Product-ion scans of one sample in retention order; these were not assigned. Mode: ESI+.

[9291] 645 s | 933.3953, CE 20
ms2 <- data.frame(masses = c(757.4884, 469.1584, 468.1476, 467.2582, 467.1771, 467.1456, 449.2485, 431.2407, 351.1202, 330.9930, 313.0853, 292.1198, 291.2279, 291.1159, 289.1728, 274.2204, 273.2126, 269.1297, 256.2077, 255.2095, 198.9626, 162.9969),
  heights = c(24, 38, 238, 32, 38, 1000, 33, 26, 14, 16, 15, 77, 24, 684, 32, 17, 14, 16, 16, 42, 17, 15))

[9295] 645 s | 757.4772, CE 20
ms2 <- data.frame(masses = c(581.4500, 468.2609, 467.2620, 432.2412, 431.2378, 292.2271, 291.2267, 274.2210, 273.2170, 256.2095, 255.2077, 215.1774, 185.0770, 184.0703, 161.1309, 159.1131, 147.1136, 144.0609, 137.1288, 129.0993, 124.9962, 60.0803),
  heights = c(96, 42, 57, 74, 113, 62, 252, 71, 226, 88, 346, 50, 37, 1000, 62, 39, 27, 40, 30, 26, 73, 38))

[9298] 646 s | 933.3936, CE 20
ms2 <- data.frame(masses = c(741.3395, 490.2003, 489.1282, 488.2523, 487.2355, 469.1470, 468.1471, 467.2552, 467.1456, 431.2418, 412.2985, 315.1012, 314.0984, 311.2159, 293.1216, 292.2315, 292.1179, 291.1436, 291.1160, 273.2151, 271.2042, 255.2054),
  heights = c(16, 15, 37, 17, 45, 36, 249, 38, 1000, 14, 20, 22, 22, 21, 35, 18, 192, 17, 817, 61, 22, 51))

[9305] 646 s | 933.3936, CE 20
ms2 <- data.frame(masses = c(757.4682, 603.1987, 491.0427, 489.2472, 469.1642, 468.1474, 467.1456, 431.2370, 371.2119, 314.1007, 294.1226, 292.1192, 291.2241, 291.1151, 273.2206, 269.1109, 255.2038, 216.1778, 199.0164, 177.0353, 159.0260, 129.0999),
  heights = c(29, 21, 19, 23, 31, 96, 1000, 24, 23, 28, 25, 59, 23, 873, 32, 23, 35, 19, 20, 19, 29, 26))

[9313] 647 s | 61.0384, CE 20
ms2 <- data.frame(masses = c(54.6711, 51.9538, 51.7953, 45.1821),
  heights = c(1000, 1000, 1000, 1000))

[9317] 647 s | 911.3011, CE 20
ms2 <- data.frame(masses = c(824.3508, 596.2861, 550.9757, 527.2858, 517.2490, 471.2711, 469.2360, 469.1510, 468.1434, 467.2617, 467.2397, 467.1435, 449.1577, 444.1621, 441.2017, 292.1194, 291.1154, 273.1019, 251.1231, 210.1175, 182.2178, 124.9998),
  heights = c(57, 56, 72, 38, 39, 51, 47, 73, 247, 53, 39, 1000, 39, 36, 59, 109, 896, 36, 45, 38, 38, 47))

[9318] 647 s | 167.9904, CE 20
ms2 <- data.frame(masses = c(167.9905, 141.0653, 136.0174, 135.0092, 108.0502, 87.8668, 51.0221, 46.0504),
  heights = c(734, 351, 404, 1000, 96, 96, 479, 96))

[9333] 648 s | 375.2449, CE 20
ms2 <- data.frame(masses = c(375.2439, 357.2594, 340.1371, 333.1908, 330.1388, 314.6804, 289.0338, 285.7087, 261.1801, 249.1846, 239.7728, 201.1768, 193.1575, 160.0703, 146.0425, 125.1039, 114.0739, 77.8925, 56.0616, 48.9213),
  heights = c(1000, 107, 159, 117, 201, 42, 42, 42, 178, 42, 42, 150, 145, 187, 206, 42, 42, 47, 276, 42))

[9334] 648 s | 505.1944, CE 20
ms2 <- data.frame(masses = c(332.2146, 331.2019, 330.1995, 311.2712, 311.1792, 282.1436, 279.1716, 269.1331, 252.1280, 251.1236, 211.1167, 210.1160, 209.1136, 209.0912, 173.1301, 141.0134, 139.0363, 121.0260, 109.0998, 61.0388, 43.0166, 40.9603),
  heights = c(22, 34, 175, 26, 35, 22, 26, 69, 153, 642, 28, 226, 1000, 32, 23, 21, 27, 23, 21, 117, 31, 22))

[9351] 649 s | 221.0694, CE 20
ms2 <- data.frame(masses = c(221.0707, 177.0449, 163.1474, 136.0177, 124.0199, 122.0033, 117.0547, 116.0460, 109.7455, 109.0097, 68.0546, 56.9726, 56.9430, 53.0377, 52.4739, 47.7575, 43.0168, 42.0328, 40.2573),
  heights = c(1000, 312, 200, 270, 195, 330, 181, 163, 84, 502, 93, 42, 288, 237, 42, 42, 158, 293, 42))

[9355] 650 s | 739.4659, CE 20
ms2 <- data.frame(masses = c(449.2487, 432.2388, 431.2349, 335.1385, 313.2078, 274.2191, 273.2167, 273.0239, 270.1403, 256.2084, 255.2066, 253.1276, 210.1172, 209.1143, 204.0805, 162.1328, 161.1292, 159.1139, 149.1298, 147.1131, 145.0957, 144.0638),
  heights = c(101, 212, 1000, 49, 74, 42, 242, 45, 41, 103, 652, 59, 60, 80, 44, 41, 152, 68, 45, 75, 53, 42))

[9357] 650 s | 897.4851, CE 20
ms2 <- data.frame(masses = c(897.4809, 895.3783, 740.4877, 740.4645, 721.4529, 490.2578, 489.2393, 467.1509, 450.2455, 449.2466, 432.2404, 431.2371, 429.1880, 347.2533, 273.2170, 256.2090, 255.2070, 199.0200, 159.1152, 159.0268, 145.0986, 135.1132),
  heights = c(175, 109, 52, 83, 59, 48, 55, 48, 62, 166, 315, 1000, 50, 62, 149, 113, 812, 51, 70, 105, 172, 159))

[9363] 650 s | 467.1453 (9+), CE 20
ms2 <- data.frame(masses = c(467.1462, 292.1186, 291.2266, 291.1150, 274.2202, 273.2163, 256.2092, 255.2059, 215.1773, 213.1599, 199.1443, 187.1423, 185.1294, 173.1307, 161.1304, 159.1135, 147.1140, 145.0985, 135.1143, 133.0982, 105.0676, 81.0682),
  heights = c(195, 100, 243, 922, 192, 883, 268, 1000, 180, 70, 184, 48, 37, 113, 166, 197, 147, 52, 42, 49, 89, 44))

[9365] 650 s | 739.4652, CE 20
ms2 <- data.frame(masses = c(721.4560, 624.5543, 521.2114, 489.2368, 432.2387, 431.2367, 291.2260, 291.1109, 274.2180, 273.2165, 256.2096, 255.2070, 252.1285, 215.1758, 209.1160, 199.1455, 187.1376, 173.1301, 161.1298, 147.1138, 139.1102, 133.1000),
  heights = c(49, 59, 60, 154, 352, 912, 42, 55, 113, 162, 333, 1000, 46, 66, 53, 121, 67, 56, 124, 69, 47, 46))

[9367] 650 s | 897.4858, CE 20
ms2 <- data.frame(masses = c(897.4840, 739.4586, 627.2941, 450.2444, 449.2449, 432.2677, 432.2394, 431.2354, 431.2101, 431.1224, 339.1845, 274.2231, 273.2183, 259.1591, 256.2119, 255.2068, 177.1618, 173.1303, 162.1312, 159.0261, 147.1157, 145.0999),
  heights = c(118, 36, 36, 38, 77, 44, 299, 1000, 36, 49, 36, 46, 65, 40, 81, 439, 43, 39, 50, 43, 67, 37))

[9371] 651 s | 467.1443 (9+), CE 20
ms2 <- data.frame(masses = c(467.1451, 292.1187, 291.2269, 291.1151, 274.2200, 273.2167, 256.2091, 255.2062, 215.1758, 213.1626, 200.1493, 199.1437, 187.1454, 185.1300, 173.1293, 161.1300, 159.1138, 147.1140, 145.1026, 143.0815, 135.1133, 105.0674),
  heights = c(141, 71, 127, 1000, 128, 501, 91, 762, 176, 84, 77, 70, 63, 60, 127, 123, 71, 131, 60, 66, 96, 66))

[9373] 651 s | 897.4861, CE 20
ms2 <- data.frame(masses = c(897.4876, 743.0611, 740.4648, 739.4695, 722.4576, 719.2426, 489.2435, 453.1895, 433.2431, 432.2401, 431.2366, 340.3524, 291.2237, 291.1141, 273.2156, 256.2098, 255.2061, 220.1727, 161.1308, 151.1100, 145.0984, 133.0996),
  heights = c(53, 43, 83, 59, 75, 47, 88, 45, 145, 195, 1000, 55, 65, 39, 247, 187, 631, 41, 111, 56, 151, 46))

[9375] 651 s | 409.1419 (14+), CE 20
ms2 <- data.frame(masses = c(411.1866, 409.1405, 374.7699, 368.1359, 290.2054, 251.1241, 215.1659, 209.1126, 197.1503, 184.1146, 169.0641, 160.0824, 155.1422, 153.0499, 146.0704, 136.0448, 129.0694, 109.1002, 73.0687, 67.0552, 55.0539, 45.0313),
  heights = c(441, 360, 487, 387, 729, 432, 622, 991, 1000, 450, 432, 514, 567, 351, 396, 369, 450, 387, 559, 432, 414, 378))

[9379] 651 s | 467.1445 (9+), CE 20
ms2 <- data.frame(masses = c(467.1434, 292.1193, 291.2271, 291.1162, 274.2224, 273.2175, 256.2105, 255.2063, 216.1784, 215.1764, 199.1449, 185.1304, 161.1302, 159.1145, 148.1158, 147.1148, 145.1010, 133.0982, 131.0830, 119.0836, 117.0670, 62.0570),
  heights = c(146, 231, 58, 1000, 109, 438, 66, 574, 52, 89, 128, 56, 70, 91, 32, 55, 39, 52, 51, 30, 33, 31))

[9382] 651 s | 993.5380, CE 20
ms2 <- data.frame(masses = c(739.4724, 702.0050, 529.2940, 528.2931, 527.2886, 527.1954, 525.1734, 510.2811, 479.0544, 468.2591, 449.2424, 431.2373, 352.2663, 292.2291, 291.2278, 289.2124, 274.2229, 273.2159, 256.2092, 255.2079, 237.0690, 61.0384),
  heights = c(44, 39, 85, 470, 1000, 47, 36, 54, 37, 40, 85, 155, 46, 58, 134, 34, 125, 271, 124, 247, 82, 372))

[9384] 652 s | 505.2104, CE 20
ms2 <- data.frame(masses = c(505.2079, 391.1282, 332.2150, 269.1338, 252.1284, 251.1232, 219.0834, 210.1177, 209.1133, 191.1024, 163.1148, 160.1062, 149.0571, 141.0165, 135.0415, 114.0620, 110.1034, 95.0838, 86.0962, 61.0390, 45.0333, 40.9605),
  heights = c(30, 30, 51, 132, 71, 605, 30, 127, 1000, 30, 26, 30, 26, 34, 34, 26, 40, 27, 31, 73, 31, 26))

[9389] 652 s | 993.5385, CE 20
ms2 <- data.frame(masses = c(529.2928, 528.2924, 528.1768, 527.2867, 467.2510, 449.2503, 431.2351, 362.0810, 352.2687, 351.2549, 342.2014, 291.2286, 274.2187, 273.2167, 256.2108, 255.2065, 237.0687, 177.0372, 159.0268, 141.0173, 61.0392, 42.0335),
  heights = c(103, 239, 35, 1000, 81, 90, 255, 35, 57, 107, 35, 199, 91, 345, 120, 287, 145, 77, 70, 66, 292, 59))

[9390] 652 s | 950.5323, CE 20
ms2 <- data.frame(masses = c(505.2080, 504.1877, 485.2870, 484.2825, 483.1092, 467.2582, 449.2496, 432.2393, 431.2350, 316.1005, 307.2225, 291.2283, 273.2165, 256.2119, 255.2069, 240.1278, 205.0208, 195.0447, 187.1414, 177.0366, 159.1149, 41.0378),
  heights = c(71, 66, 229, 1000, 60, 75, 60, 87, 286, 59, 80, 247, 405, 78, 369, 65, 106, 79, 60, 198, 72, 81))

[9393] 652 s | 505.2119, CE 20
ms2 <- data.frame(masses = c(505.2082, 410.1502, 409.1414, 332.2185, 330.0478, 312.2476, 295.2215, 269.1302, 252.1288, 251.1234, 248.1307, 211.1194, 210.1815, 210.1162, 209.1142, 154.0551, 153.0529, 139.0361, 135.0414, 61.0380, 57.0689, 44.0478),
  heights = c(74, 33, 44, 35, 29, 31, 48, 31, 131, 1000, 31, 34, 30, 127, 944, 33, 47, 32, 31, 69, 31, 58))

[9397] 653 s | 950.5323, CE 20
ms2 <- data.frame(masses = c(774.3253, 659.0891, 486.2949, 486.2435, 485.2882, 484.2834, 483.1090, 473.2995, 451.2615, 450.2532, 449.2481, 432.2408, 431.2328, 307.0786, 291.2260, 274.2232, 273.2171, 255.2068, 195.0509, 177.0383, 159.0238, 141.0161),
  heights = c(60, 53, 69, 49, 433, 1000, 49, 47, 49, 57, 209, 65, 144, 106, 273, 73, 499, 528, 80, 76, 73, 166))

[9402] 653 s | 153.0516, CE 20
ms2 <- data.frame(masses = c(129.8973, 123.5617, 65.0386, 53.0381, 43.0248, 43.0174),
  heights = c(97, 97, 462, 527, 1000, 946))

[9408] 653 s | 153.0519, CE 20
ms2 <- data.frame(masses = c(141.4764, 141.1607, 140.6793, 135.0400, 86.5971, 53.0368, 44.0209, 43.0176),
  heights = c(97, 97, 97, 570, 108, 473, 709, 1000))

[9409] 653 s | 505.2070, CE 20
ms2 <- data.frame(masses = c(409.2477, 409.1436, 361.2318, 330.2044, 277.2134, 271.1364, 269.1336, 252.1254, 251.1232, 247.1272, 215.1783, 210.1425, 210.1171, 209.1141, 159.0256, 154.9946, 153.0523, 105.0680, 97.0973, 62.0586, 61.0388, 44.0482),
  heights = c(32, 91, 30, 30, 32, 31, 134, 39, 805, 33, 40, 42, 328, 1000, 38, 44, 114, 34, 50, 109, 76, 28))

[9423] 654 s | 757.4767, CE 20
ms2 <- data.frame(masses = c(581.4424, 500.6524, 489.2416, 467.1409, 449.2490, 432.2402, 431.2336, 373.2259, 292.2297, 291.2297, 274.2275, 273.2175, 256.2166, 255.2068, 227.1785, 200.1372, 184.0706, 170.1202, 124.9981, 122.1020, 121.1000, 53.0368),
  heights = c(28, 44, 44, 26, 56, 57, 146, 34, 52, 101, 37, 301, 28, 228, 38, 33, 1000, 29, 112, 30, 29, 27))

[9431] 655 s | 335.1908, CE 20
ms2 <- data.frame(masses = c(300.3600, 299.1575, 287.1312, 265.7978, 233.2562, 232.1102, 231.1337, 229.0458, 193.1332, 189.1306, 189.0879, 173.1296, 169.0555, 165.0876, 155.0316, 152.0289, 143.0794, 128.0591, 124.9387, 100.0736, 72.0873, 43.0176),
  heights = c(118, 474, 618, 118, 118, 250, 421, 118, 1000, 329, 487, 408, 566, 553, 118, 303, 592, 579, 118, 303, 118, 632))

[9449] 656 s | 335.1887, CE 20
ms2 <- data.frame(masses = c(335.1889, 318.1640, 317.2079, 291.1999, 271.2023, 255.2028, 199.0800, 187.1427, 162.0649, 152.0281, 147.0093, 143.0829, 133.1004, 130.0656, 119.0853, 65.0395, 57.0686, 55.0528, 46.9982),
  heights = c(1000, 132, 109, 175, 203, 198, 288, 189, 241, 217, 203, 217, 241, 189, 118, 316, 212, 203, 189))

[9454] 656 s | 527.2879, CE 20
ms2 <- data.frame(masses = c(489.2399, 431.2326, 351.2051, 291.2260, 273.2178, 256.2083, 255.2073, 213.1597, 177.0362, 173.1293, 159.0266, 149.1290, 147.1144, 145.0999, 141.0165, 135.1163, 131.0314, 63.0622, 61.0384, 45.0142, 44.0123, 41.0377),
  heights = c(67, 58, 30, 64, 256, 60, 179, 37, 59, 54, 35, 33, 37, 44, 139, 29, 35, 35, 1000, 38, 40, 28))

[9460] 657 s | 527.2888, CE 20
ms2 <- data.frame(masses = c(489.2385, 431.2367, 291.2278, 274.2225, 273.2172, 256.2097, 255.2083, 240.1851, 201.1602, 161.1296, 159.1134, 159.0267, 147.1140, 145.1012, 133.0979, 121.0999, 117.0680, 95.0847, 61.0385, 60.0437, 44.0119, 43.0162),
  heights = c(26, 54, 30, 39, 197, 37, 119, 20, 26, 25, 33, 27, 35, 33, 52, 18, 20, 20, 1000, 22, 34, 32))

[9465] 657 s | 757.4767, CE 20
ms2 <- data.frame(masses = c(738.8353, 449.2445, 432.2355, 431.2369, 399.2520, 291.2303, 274.2215, 273.2174, 256.2111, 255.2058, 227.1765, 185.0744, 184.0708, 163.0108, 161.1299, 148.1148, 147.1134, 141.0157, 131.0335, 124.9984, 117.0662, 104.1051),
  heights = c(35, 68, 50, 128, 35, 132, 45, 329, 81, 414, 65, 39, 1000, 48, 54, 36, 81, 73, 38, 51, 35, 45))

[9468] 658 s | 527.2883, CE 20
ms2 <- data.frame(masses = c(431.2416, 292.2315, 291.2274, 274.2194, 273.2173, 256.2092, 255.2070, 215.1756, 199.1464, 187.1435, 173.1303, 161.1294, 159.0256, 147.1123, 145.0992, 141.0159, 135.1133, 133.0980, 107.0827, 61.0386, 60.0440, 44.0128),
  heights = c(39, 32, 143, 83, 416, 47, 197, 39, 29, 26, 51, 75, 42, 28, 52, 58, 25, 33, 32, 1000, 38, 74))

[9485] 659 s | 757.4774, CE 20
ms2 <- data.frame(masses = c(449.2433, 449.0778, 432.2417, 431.2358, 291.2277, 290.2077, 274.2187, 273.2176, 256.2102, 255.2059, 215.1784, 201.1610, 199.1453, 185.0737, 184.0707, 166.0573, 159.0251, 147.1170, 135.1133, 124.9973, 121.0969, 86.0921),
  heights = c(129, 27, 65, 313, 135, 24, 71, 572, 77, 400, 34, 27, 29, 25, 1000, 32, 41, 26, 61, 49, 28, 27))

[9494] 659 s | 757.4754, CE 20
ms2 <- data.frame(masses = c(676.5416, 606.7292, 581.4468, 450.2520, 449.2452, 433.2420, 432.2393, 431.2356, 292.2321, 291.2285, 274.2202, 273.2169, 256.2107, 255.2069, 197.1532, 195.0470, 184.0706, 161.1305, 159.0243, 147.1154, 145.0998, 124.9967),
  heights = c(46, 30, 34, 45, 36, 40, 29, 69, 55, 127, 74, 307, 52, 339, 30, 35, 1000, 40, 31, 53, 29, 41))

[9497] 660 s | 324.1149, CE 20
ms2 <- data.frame(masses = c(324.1121, 306.1301, 305.0575, 297.1896, 213.0870, 210.1431, 165.0642, 157.1171, 145.0151, 132.0971, 130.9596, 130.0493, 129.0625, 119.0833, 105.0686, 81.0690, 43.0542),
  heights = c(747, 535, 563, 394, 704, 704, 1000, 394, 535, 578, 591, 718, 732, 718, 662, 704, 225))

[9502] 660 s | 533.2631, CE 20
ms2 <- data.frame(masses = c(533.2623, 436.1720, 436.0467, 399.1800, 359.2459, 359.2038, 358.1956, 357.2346, 357.1750, 341.1205, 287.2249, 280.1181, 273.0211, 263.1959, 253.1952, 227.1702, 199.0160, 187.1446, 162.1366, 147.0772, 121.0621, 108.0718),
  heights = c(1000, 168, 198, 137, 107, 340, 202, 538, 187, 305, 141, 187, 168, 134, 107, 164, 95, 111, 218, 141, 168, 263))

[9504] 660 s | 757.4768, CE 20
ms2 <- data.frame(masses = c(467.2672, 467.2516, 431.2369, 397.2706, 292.2357, 291.2244, 273.2191, 256.2126, 255.2080, 251.4155, 200.1504, 199.1469, 185.1273, 184.0701, 179.1420, 159.1145, 147.1154, 145.0983, 141.0128, 124.9992, 86.0935, 60.0808),
  heights = c(39, 34, 175, 29, 39, 36, 209, 81, 152, 37, 28, 40, 31, 1000, 29, 35, 30, 37, 34, 55, 71, 53))

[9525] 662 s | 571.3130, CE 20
ms2 <- data.frame(masses = c(512.0223, 335.2528, 318.2479, 317.2433, 300.2389, 299.2323, 291.2232, 259.1245, 258.2266, 255.2029, 187.1454, 171.1141, 163.1452, 160.8759, 147.1268, 147.1135, 145.0982, 140.9923, 135.1134, 115.0551, 109.0951, 61.0383),
  heights = c(97, 147, 101, 375, 255, 1000, 76, 97, 107, 78, 78, 86, 99, 80, 80, 97, 80, 133, 76, 124, 122, 154))

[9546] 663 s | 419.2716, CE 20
ms2 <- data.frame(masses = c(419.2709, 333.1613, 328.2424, 306.0411, 301.0464, 273.0625, 224.1654, 217.0862, 204.0047, 202.0154, 176.8289, 172.0854, 167.9700, 162.9960, 157.0144, 155.9999, 134.1374, 109.8664, 107.0837, 57.0744, 57.0317, 55.9349),
  heights = c(1000, 203, 290, 312, 246, 188, 304, 217, 398, 275, 65, 413, 283, 319, 232, 65, 65, 65, 391, 290, 362, 210))

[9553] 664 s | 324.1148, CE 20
ms2 <- data.frame(masses = c(324.1120, 300.7797, 219.1177, 180.8603, 170.0067, 152.1527, 131.0495, 130.0472, 91.0549, 81.0688, 68.0746, 65.0373, 61.0383, 59.0302, 42.0377, 41.0370),
  heights = c(194, 55, 267, 55, 212, 55, 218, 1000, 309, 309, 55, 364, 297, 230, 55, 509))

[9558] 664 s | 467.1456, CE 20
ms2 <- data.frame(masses = c(467.1447, 450.1401, 449.1322, 429.2924, 387.1345, 291.2298, 291.1134, 275.1802, 238.1817, 236.0319, 200.0197, 185.1297, 185.0762, 173.0909, 165.0903, 148.1161, 114.9469, 81.0671, 73.0274, 71.0843, 58.0635, 57.0328),
  heights = c(1000, 226, 664, 248, 248, 248, 503, 226, 314, 307, 212, 350, 328, 263, 664, 255, 277, 365, 285, 270, 292, 416))

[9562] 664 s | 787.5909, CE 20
ms2 <- data.frame(masses = c(787.5922, 785.6388, 785.5916, 729.9926, 727.2222, 605.5335, 603.5208, 596.0825, 445.1031, 414.2928, 287.1686, 274.9178, 247.2353, 185.0720, 184.8474, 184.4604, 184.2300, 184.0698, 184.0154, 166.0645, 124.9995, 104.1038),
  heights = c(144, 40, 15, 15, 16, 16, 24, 22, 22, 19, 20, 13, 20, 45, 15, 17, 27, 1000, 23, 22, 35, 15))

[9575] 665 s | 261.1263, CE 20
ms2 <- data.frame(masses = c(261.1283, 245.4917, 244.1740, 217.1030, 201.1797, 201.1633, 194.9938, 165.0194, 159.9412, 149.0935, 148.9900, 133.0605, 119.0827, 84.9625, 71.0843, 57.0722, 52.3624, 51.7987, 44.4183, 43.2012, 41.0429),
  heights = c(827, 87, 279, 231, 231, 317, 461, 394, 356, 365, 375, 212, 1000, 500, 500, 567, 87, 87, 87, 87, 510))

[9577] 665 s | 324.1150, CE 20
ms2 <- data.frame(masses = c(281.1836, 278.1399, 248.8275, 236.8905, 204.5380, 191.1358, 181.1208, 163.1103, 159.0416, 138.9338, 137.0936, 123.1151, 119.0831, 112.0486, 111.7857, 64.1907, 58.9987, 55.0165, 54.5259, 49.8702, 45.0323, 44.3137),
  heights = c(309, 340, 255, 426, 106, 468, 575, 277, 468, 202, 383, 426, 564, 596, 106, 96, 96, 532, 96, 96, 1000, 96))

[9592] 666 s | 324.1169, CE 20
ms2 <- data.frame(masses = c(318.1023, 304.1912, 293.3626, 292.2922, 288.0613, 277.1367, 267.2913, 257.2699, 248.2400, 207.9225, 203.1766, 171.9307, 149.1303, 133.0487, 130.0460, 129.0674, 127.0520, 121.1382, 111.0792, 85.0665, 83.0468, 62.0582),
  heights = c(134, 134, 134, 134, 522, 642, 134, 492, 373, 134, 567, 716, 627, 463, 299, 851, 657, 134, 537, 627, 1000, 567))

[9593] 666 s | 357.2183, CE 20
ms2 <- data.frame(masses = c(357.2176, 295.2019, 278.2191, 266.7776, 264.2644, 245.1077, 201.1898, 197.0232, 189.1095, 184.0746, 177.0361, 174.0887, 170.0746, 157.1563, 135.0546, 134.1028, 130.0695, 119.0816, 118.9821, 88.9900, 51.0189, 45.0331),
  heights = c(1000, 288, 124, 59, 281, 177, 124, 281, 307, 183, 150, 144, 484, 59, 59, 59, 327, 255, 59, 59, 59, 320))

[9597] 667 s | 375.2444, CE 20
ms2 <- data.frame(masses = c(375.2463, 314.0144, 312.1372, 298.8284, 296.0959, 270.9474, 231.2705, 231.1728, 228.9721, 221.9905, 183.2290, 174.0870, 169.1353, 155.0825, 130.8934, 129.0675, 122.0568, 121.0984, 99.9179),
  heights = c(1000, 33, 33, 33, 152, 33, 33, 122, 33, 126, 33, 33, 33, 152, 33, 152, 33, 44, 37))

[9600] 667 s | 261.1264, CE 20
ms2 <- data.frame(masses = c(261.1252, 254.1564, 220.0074, 205.1364, 193.1550, 183.9254, 176.7871, 163.1434, 153.9065, 145.8298, 121.1004, 105.0683, 57.9330, 56.9407, 45.9332, 43.0534),
  heights = c(1000, 92, 92, 204, 92, 92, 92, 521, 92, 92, 469, 214, 439, 377, 92, 296))

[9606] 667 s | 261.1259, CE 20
ms2 <- data.frame(masses = c(261.1246, 213.0691, 209.1777, 187.0699, 186.2261, 172.0995, 161.0818, 160.8386, 98.0617, 94.9735, 92.6324, 72.3036, 66.2328, 62.9589, 60.0805, 51.5445, 44.0128, 43.0172),
  heights = c(1000, 120, 120, 267, 120, 440, 120, 120, 120, 120, 120, 120, 120, 120, 667, 120, 827, 373))

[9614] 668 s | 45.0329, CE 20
ms2 <- data.frame(masses = c(41.6655, 40.2952),
  heights = c(1000, 1000))

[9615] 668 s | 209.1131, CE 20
ms2 <- data.frame(masses = c(163.0427, 145.1757, 136.1183, 135.0405, 132.0504, 83.0853),
  heights = c(237, 263, 974, 921, 237, 1000))

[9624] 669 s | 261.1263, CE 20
ms2 <- data.frame(masses = c(261.1281, 243.1719, 183.0375, 182.4490, 157.0995, 105.0644, 100.0738, 57.0677, 55.9802, 55.0537, 41.0369),
  heights = c(1000, 318, 273, 76, 311, 371, 371, 280, 303, 318, 303))

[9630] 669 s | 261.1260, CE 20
ms2 <- data.frame(masses = c(261.1278, 228.7938, 214.0982, 203.0628, 200.0662, 170.0191, 164.7732, 164.1363, 163.1087, 159.0788, 157.9652, 141.5961, 112.4864, 110.9978, 96.5578, 77.0928, 55.0539, 43.9920, 43.0176, 41.3152),
  heights = c(1000, 77, 77, 77, 385, 393, 77, 77, 427, 299, 77, 77, 77, 77, 77, 77, 342, 77, 453, 77))

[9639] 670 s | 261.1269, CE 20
ms2 <- data.frame(masses = c(161.1297, 160.1894, 156.9948, 147.0776, 145.0560, 144.0813, 122.1263, 105.1294, 93.8663, 91.0550, 68.0487, 62.9824, 41.0368),
  heights = c(167, 136, 136, 697, 712, 136, 136, 136, 136, 924, 803, 727, 1000))

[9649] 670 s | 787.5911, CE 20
ms2 <- data.frame(masses = c(787.5887, 785.9155, 785.6398, 785.5692, 706.2621, 605.5363, 604.5349, 603.5307, 522.2409, 439.1268, 372.9351, 365.1537, 266.2543, 186.0782, 185.0742, 184.4260, 184.0705, 165.1613, 126.0001, 86.0972, 69.0691),
  heights = c(116, 16, 48, 25, 14, 53, 15, 17, 17, 15, 14, 12, 33, 38, 44, 13, 1000, 26, 19, 24, 25))

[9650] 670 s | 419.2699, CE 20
ms2 <- data.frame(masses = c(419.2675, 401.2774, 400.2354, 378.1663, 345.2101, 332.9039, 301.1436, 282.0881, 275.7029, 249.0502, 249.0235, 211.0248, 199.0177, 174.9523, 161.1318, 159.0790, 159.0248, 152.0307, 149.0190, 69.0327, 67.0504, 41.0411),
  heights = c(1000, 108, 211, 164, 80, 155, 75, 160, 103, 239, 174, 272, 141, 178, 230, 174, 85, 197, 108, 188, 80, 193))

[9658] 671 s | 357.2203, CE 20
ms2 <- data.frame(masses = c(357.2166, 323.0809, 274.0681, 223.0926, 208.9544, 186.9775, 145.9361, 145.1094, 135.4384, 119.2943, 95.3630, 85.4949, 84.0783, 81.1524, 81.0307, 80.8610, 68.0435, 67.0540, 66.4889, 58.8479, 54.6804, 45.0319),
  heights = c(542, 678, 593, 627, 1000, 153, 153, 153, 153, 153, 153, 153, 407, 153, 153, 153, 153, 153, 153, 153, 153, 746))

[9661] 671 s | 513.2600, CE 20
ms2 <- data.frame(masses = c(513.2568, 381.0584, 339.2432, 339.1901, 338.2352, 338.1396, 338.0918, 337.2596, 337.2289, 336.2385, 305.1932, 285.2525, 218.0285, 217.0308, 158.9999, 148.0834, 147.0808, 141.0154, 121.0617, 71.0834, 57.0691, 45.0327),
  heights = c(721, 214, 373, 134, 159, 194, 209, 244, 1000, 194, 159, 189, 199, 95, 318, 199, 149, 214, 164, 323, 318, 577))

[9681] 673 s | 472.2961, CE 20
ms2 <- data.frame(masses = c(472.2949, 454.5331, 438.2417, 401.2275, 396.1216, 337.2041, 336.1432, 297.2325, 287.2323, 246.1768, 228.0242, 222.1390, 195.1105, 177.0965, 173.1287, 161.1297, 131.1072, 121.0622, 109.0981, 95.0824, 58.0717, 55.0528),
  heights = c(1000, 86, 117, 98, 100, 105, 132, 86, 81, 122, 117, 124, 79, 129, 89, 98, 165, 100, 108, 132, 115, 189))

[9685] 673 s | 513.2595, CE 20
ms2 <- data.frame(masses = c(513.2560, 390.1437, 339.2103, 339.1892, 338.2313, 337.2299, 303.2084, 291.2237, 287.2358, 285.2486, 275.2011, 263.1773, 256.0864, 226.1033, 222.1852, 175.1447, 171.1139, 163.1450, 121.0642, 119.0833, 73.0258, 72.0874),
  heights = c(287, 76, 120, 118, 129, 1000, 72, 97, 80, 70, 70, 89, 91, 86, 80, 205, 68, 91, 101, 86, 105, 133))

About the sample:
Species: Homo sapiens
Acquired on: Bruker TIMS tof MS
Extract: untreated raw urine
Material: urine
Sample: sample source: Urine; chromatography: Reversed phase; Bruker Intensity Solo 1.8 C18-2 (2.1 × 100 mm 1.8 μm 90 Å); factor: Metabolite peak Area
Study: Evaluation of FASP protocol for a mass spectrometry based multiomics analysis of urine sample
